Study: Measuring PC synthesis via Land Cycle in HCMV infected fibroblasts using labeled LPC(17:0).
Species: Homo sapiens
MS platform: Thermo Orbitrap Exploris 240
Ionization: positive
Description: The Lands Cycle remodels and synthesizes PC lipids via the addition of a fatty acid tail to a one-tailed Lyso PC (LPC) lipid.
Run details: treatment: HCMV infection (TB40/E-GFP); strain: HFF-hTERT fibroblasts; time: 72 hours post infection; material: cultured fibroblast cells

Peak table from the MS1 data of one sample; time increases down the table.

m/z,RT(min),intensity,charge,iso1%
883.7177,5.74,2.1e5,1,49
441.3550,5.74,1.5e5,-,-
419.3730,5.74,6.5e4,-,-
502.4617,5.74,5.3e4,-,-
423.3233,5.76,2.3e5,1,27
394.3468,5.76,1.7e5,1,31
616.4626,5.76,1.1e5,1,39
491.4571,5.76,9.8e4,1,38
397.2916,5.76,5.8e4,-,-
439.3572,5.76,5.2e4,-,-
638.5196,5.77,1.5e5,-,-
336.3260,5.78,2.2e5,1,29
494.3604,5.78,7.3e4,-,-
1151.7044,5.78,5.9e4,-,-
240.2686,5.80,7.0e4,-,-
594.1605,5.81,2.7e5,-,-
941.7597,5.81,1.1e5,1,51
674.5043,5.81,8.1e4,1,47
748.5481,5.83,4.0e5,1,43
540.5347,5.83,6.6e4,-,-
719.6291,5.83,6.3e4,-,-
1139.7035,5.84,6.2e4,-,-
770.5305,5.84,5.2e4,-,-
594.4936,5.85,1.4e5,-,-
441.3338,5.85,8.0e4,-,-
324.3260,5.85,5.6e4,-,-
999.8014,5.87,7.7e4,-,-
676.4906,5.87,5.1e4,-,-
429.2400,5.88,3.9e5,1,27
519.4883,5.88,2.3e5,1,32
1191.6959,5.88,1.6e5,1,80
298.3103,5.88,1.4e5,-,-
1213.6788,5.88,7.3e4,-,-
326.3416,5.88,4.9e4,-,-
464.3733,5.89,4.1e5,1,30
490.3889,5.89,3.8e5,1,33
798.5866,5.89,3.5e5,1,63
435.3216,5.89,3.1e5,1,25
1169.7139,5.89,2.7e5,1,71
261.1484,5.89,1.5e5,-,-
